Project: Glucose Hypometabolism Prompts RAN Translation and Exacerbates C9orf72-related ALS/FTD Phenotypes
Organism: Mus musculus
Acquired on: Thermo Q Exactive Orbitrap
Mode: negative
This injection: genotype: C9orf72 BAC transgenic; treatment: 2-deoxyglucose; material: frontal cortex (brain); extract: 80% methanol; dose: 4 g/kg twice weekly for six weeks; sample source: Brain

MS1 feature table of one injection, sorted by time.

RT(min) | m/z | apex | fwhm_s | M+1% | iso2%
9.55 | 175.072 | 2.6e5 | 10 | - | -
9.55 | 145.062 | 1.2e5 | 15 | - | -
9.55 | 469.168 | 6.5e4 | 8 | - | -
9.55 | 338.055 | 5.9e4 | 7 | - | -
9.55 | 302.052 | 5.8e4 | 11 | - | -
9.55 | 242.052 | 4.6e4 | 10 | - | -
9.55 | 351.031 | 4.5e4 | 11 | - | -
9.55 | 195.044 | 4.1e4 | 17 | - | -
9.55 | 119.039 | 4.0e4 | 62 | - | -
9.55 | 203.104 | 3.2e4 | 7 | - | -
9.55 | 365.154 | 3.0e4 | 10 | - | -
9.57 | 125.900 | 1.1e5 | 7 | - | -
9.57 | 232.094 | 8.3e4 | 11 | - | -
9.57 | 784.150 | 7.2e4 | 12 | - | -
9.57 | 540.216 | 6.5e4 | 12 | - | -
9.57 | 224.803 | 4.7e4 | 18 | - | -
9.57 | 226.801 | 4.0e4 | 15 | - | -
9.57 | 274.177 | 3.8e4 | 7 | - | -
9.59 | 324.057 | 9.8e4 | 11 | - | -
9.59 | 318.096 | 8.0e4 | 8 | - | -
9.59 | 171.006 | 7.3e4 | 12 | - | -
9.59 | 306.047 | 5.4e4 | 12 | - | -
9.59 | 431.142 | 3.8e4 | 6 | - | -
9.59 | 214.833 | 3.4e4 | 7 | - | -
9.59 | 217.108 | 2.9e4 | 7 | - | -
9.59 | 212.075 | 2.8e4 | 44 | - | -
9.61 | 302.101 | 3.8e5 | 12 | 11 | -
9.61 | 573.219 | 1.5e5 | 11 | 21 | -
9.61 | 644.267 | 1.2e5 | 11 | - | -
9.61 | 775.337 | 1.1e5 | 10 | 29 | -
9.61 | 413.131 | 6.6e4 | 6 | - | -
9.61 | 304.068 | 4.4e4 | 13 | - | -
9.61 | 671.285 | 3.9e4 | 11 | - | -
9.61 | 79.031 | 3.5e4 | 7 | - | -
9.61 | 906.406 | 3.4e4 | 5 | - | -
9.61 | 286.069 | 2.8e4 | 14 | - | -
9.63 | 239.115 | 3.6e5 | 11 | 13 | -
9.63 | 292.072 | 2.9e5 | 12 | - | -
9.63 | 346.127 | 1.2e5 | 12 | - | -
9.63 | 294.069 | 9.4e4 | 12 | - | -
9.63 | 213.007 | 4.0e4 | 6 | - | -
9.63 | 158.127 | 3.2e4 | 47 | - | -
9.65 | 370.146 | 2.5e5 | 12 | - | -
9.65 | 342.054 | 1.7e5 | 14 | - | -
9.65 | 310.125 | 1.7e5 | 23 | - | -
9.65 | 130.054 | 9.9e4 | 15 | - | -
9.65 | 197.012 | 9.6e4 | 14 | - | -
9.65 | 316.097 | 8.8e4 | 11 | - | -
9.65 | 179.035 | 7.4e4 | 56 | - | -
9.65 | 163.061 | 6.9e4 | 22 | - | -
9.65 | 122.033 | 6.7e4 | 84 | - | -
9.65 | 132.868 | 5.3e4 | 8 | - | -
9.65 | 162.041 | 4.9e4 | 34 | - | -
9.65 | 338.120 | 4.8e4 | 10 | - | -
9.65 | 315.968 | 3.4e4 | 8 | - | -
9.65 | 442.168 | 3.1e4 | 7 | - | -
9.67 | 130.057 | 4.1e5 | 12 | - | -
9.67 | 518.234 | 2.4e5 | 11 | 25 | -
9.67 | 780.373 | 1.3e5 | 11 | 30 | -
9.67 | 169.098 | 9.8e4 | 26 | - | -
9.67 | 322.089 | 8.7e4 | 17 | - | -
9.67 | 321.105 | 7.9e4 | 17 | - | -
9.67 | 911.443 | 7.9e4 | 12 | 49 | -
9.67 | 150.019 | 3.6e4 | 109 | - | -
9.67 | 234.158 | 3.4e4 | 50 | - | -
9.69 | 130.023 | 4.2e5 | 10 | - | -
9.69 | 130.100 | 1.9e5 | 7 | - | -
9.69 | 125.900 | 1.5e5 | 7 | - | -
9.69 | 156.912 | 1.2e5 | 6 | - | -
9.69 | 237.124 | 7.3e4 | 59 | - | -
9.69 | 245.043 | 5.9e4 | 7 | - | -
9.69 | 176.035 | 2.8e4 | 11 | - | -
9.69 | 178.051 | 2.7e4 | 13 | - | -
9.71 | 189.088 | 3.5e5 | 12 | - | -
9.71 | 88.044 | 2.4e5 | 6 | - | -
9.71 | 297.108 | 1.8e5 | 11 | - | -
9.71 | 288.051 | 1.6e5 | 18 | - | -
9.71 | 262.128 | 1.2e5 | 12 | - | -
9.71 | 220.094 | 1.2e5 | 10 | - | -
9.71 | 916.478 | 1.1e5 | 12 | 40 | -
9.71 | 88.044 | 7.1e4 | 24 | - | -
9.71 | 154.051 | 4.6e4 | 82 | - | -
9.71 | 119.039 | 4.0e4 | 34 | - | -
9.71 | 172.061 | 2.9e4 | 31 | - | -
9.71 | 313.040 | 2.7e4 | 6 | - | -
9.73 | 166.039 | 4.2e5 | 12 | - | -
9.73 | 88.062 | 1.7e5 | 10 | - | -
9.73 | 226.050 | 1.4e5 | 14 | - | -
9.73 | 299.087 | 9.1e4 | 19 | - | -
9.73 | 97.028 | 8.0e4 | 12 | - | -
9.73 | 430.147 | 6.9e4 | 8 | - | -
9.73 | 371.150 | 3.7e4 | 11 | - | -
9.73 | 173.045 | 3.6e4 | 52 | - | -
9.73 | 88.154 | 3.0e4 | 11 | - | -
9.75 | 88.019 | 1.9e5 | 5 | - | -
9.75 | 152.044 | 1.7e5 | 28 | - | -
9.75 | 168.036 | 1.3e5 | 12 | - | -
9.75 | 299.105 | 7.3e4 | 11 | - | -
9.75 | 545.252 | 7.2e4 | 19 | - | -
9.75 | 154.087 | 5.5e4 | 120 | - | -
9.75 | 129.859 | 5.5e4 | 11 | - | -
9.75 | 213.068 | 4.9e4 | 23 | - | -
9.75 | 690.316 | 4.5e4 | 8 | - | -
9.75 | 228.030 | 4.5e4 | 20 | - | -
9.75 | 87.927 | 3.6e4 | 13 | - | -
9.75 | 559.247 | 3.4e4 | 10 | - | -
9.75 | 138.987 | 3.2e4 | 7 | - | -
9.77 | 187.097 | 3.4e5 | 12 | 12 | -
9.77 | 125.900 | 1.7e5 | 14 | - | -
9.77 | 359.099 | 8.1e4 | 14 | - | -
9.77 | 341.150 | 6.9e4 | 22 | - | -
9.77 | 202.083 | 4.8e4 | 12 | - | -
9.77 | 118.918 | 4.8e4 | 24 | - | -
9.77 | 130.075 | 4.5e4 | 11 | - | -
9.77 | 142.014 | 4.0e4 | 34 | - | -
9.77 | 152.002 | 3.5e4 | 6 | - | -
9.77 | 130.081 | 3.3e4 | 11 | - | -
9.77 | 130.042 | 3.3e4 | 7 | - | -
9.79 | 246.044 | 3.0e5 | 16 | 11 | -
9.79 | 206.030 | 2.7e5 | 48 | - | -
9.79 | 211.039 | 1.8e5 | 11 | - | -
9.79 | 283.030 | 1.6e5 | 12 | - | -
9.79 | 211.084 | 1.6e5 | 11 | - | -
9.79 | 228.039 | 7.7e4 | 20 | - | -
9.79 | 279.035 | 5.8e4 | 10 | - | -
9.79 | 282.033 | 5.3e4 | 8 | - | -
9.79 | 297.046 | 5.1e4 | 14 | - | -
9.79 | 427.147 | 5.1e4 | 8 | - | -
9.79 | 273.120 | 4.7e4 | 12 | - | -
9.79 | 301.067 | 4.4e4 | 8 | - | -
9.79 | 203.056 | 3.6e4 | 33 | - | -
9.79 | 130.222 | 3.5e4 | 10 | - | -
9.79 | 139.051 | 3.3e4 | 34 | - | -
9.79 | 250.057 | 3.1e4 | 27 | - | -
9.79 | 414.183 | 2.7e4 | 11 | - | -
9.81 | 293.997 | 1.4e5 | 18 | - | -
9.81 | 215.115 | 1.0e5 | 14 | - | -
9.81 | 334.159 | 6.1e4 | 12 | - | -
9.81 | 248.071 | 5.6e4 | 14 | - | -
9.81 | 228.064 | 5.6e4 | 14 | - | -
9.81 | 361.007 | 5.3e4 | 12 | - | -
9.81 | 359.150 | 5.2e4 | 12 | - | -
9.81 | 130.267 | 3.7e4 | 5 | - | -
9.81 | 168.066 | 2.7e4 | 18 | - | -
9.83 | 304.027 | 1.3e5 | 26 | - | -
9.83 | 135.031 | 1.0e5 | 25 | - | -
9.83 | 276.018 | 1.0e5 | 17 | - | -
9.83 | 113.049 | 7.7e4 | 20 | - | -
9.83 | 239.140 | 5.3e4 | 43 | - | -
9.83 | 208.040 | 5.3e4 | 8 | - | -
9.83 | 143.046 | 5.1e4 | 18 | - | -
9.83 | 313.004 | 4.0e4 | 36 | - | -
9.83 | 88.045 | 3.5e4 | 13 | - | -
9.83 | 266.070 | 3.3e4 | 16 | - | -
9.83 | 256.236 | 3.2e4 | 56 | - | -
9.83 | 169.062 | 3.0e4 | 27 | - | -
9.83 | 329.072 | 2.9e4 | 7 | - | -
9.85 | 238.050 | 3.3e4 | 10 | - | -
9.85 | 356.167 | 3.2e4 | 5 | - | -
9.87 | 108.020 | 3.7e5 | 10 | - | -
9.87 | 113.055 | 3.1e5 | 29 | - | -
9.87 | 125.018 | 2.8e5 | 13 | - | -
9.87 | 110.036 | 2.3e5 | 24 | - | -
9.87 | 228.081 | 2.1e5 | 12 | 16 | -
9.87 | 156.005 | 8.1e4 | 104 | - | -
9.87 | 378.104 | 8.1e4 | 13 | - | -
9.87 | 676.322 | 7.0e4 | 19 | - | -
9.87 | 96.020 | 6.5e4 | 13 | - | -
9.87 | 188.021 | 5.1e4 | 26 | - | -
9.87 | 335.073 | 4.8e4 | 6 | - | -
9.87 | 169.008 | 4.4e4 | 11 | - | -
9.87 | 220.082 | 3.3e4 | 19 | - | -
9.87 | 124.052 | 3.0e4 | 19 | - | -
9.87 | 148.044 | 3.0e4 | 8 | - | -
9.89 | 161.057 | 2.9e5 | 10 | - | -
9.89 | 189.040 | 2.6e5 | 11 | - | -
9.89 | 122.025 | 2.2e5 | 16 | - | -
9.89 | 210.983 | 1.5e5 | 51 | - | -
9.89 | 328.078 | 1.1e5 | 16 | - | -
9.89 | 212.023 | 1.1e5 | 11 | - | -
9.89 | 190.072 | 7.4e4 | 16 | - | -
9.89 | 249.120 | 6.3e4 | 10 | - | -
9.89 | 158.910 | 5.3e4 | 12 | - | -
9.89 | 230.067 | 4.5e4 | 11 | - | -
9.89 | 273.988 | 4.0e4 | 12 | - | -
9.89 | 227.092 | 2.8e4 | 10 | - | -
9.91 | 74.025 | 3.5e5 | 12 | - | -
9.91 | 214.039 | 1.5e5 | 11 | - | -
9.91 | 344.156 | 1.0e5 | 8 | - | -
9.91 | 225.098 | 9.6e4 | 13 | - | -
9.91 | 119.048 | 9.4e4 | 11 | - | -
9.91 | 125.047 | 9.3e4 | 35 | - | -
9.91 | 358.135 | 8.6e4 | 13 | - | -
9.91 | 436.165 | 8.1e4 | 12 | - | -
9.91 | 134.865 | 7.3e4 | 23 | - | -
9.91 | 300.002 | 5.6e4 | 10 | - | -
9.91 | 242.052 | 4.7e4 | 13 | - | -
9.91 | 318.012 | 4.4e4 | 8 | - | -
9.91 | 136.863 | 4.1e4 | 14 | - | -
9.91 | 327.104 | 3.9e4 | 12 | - | -
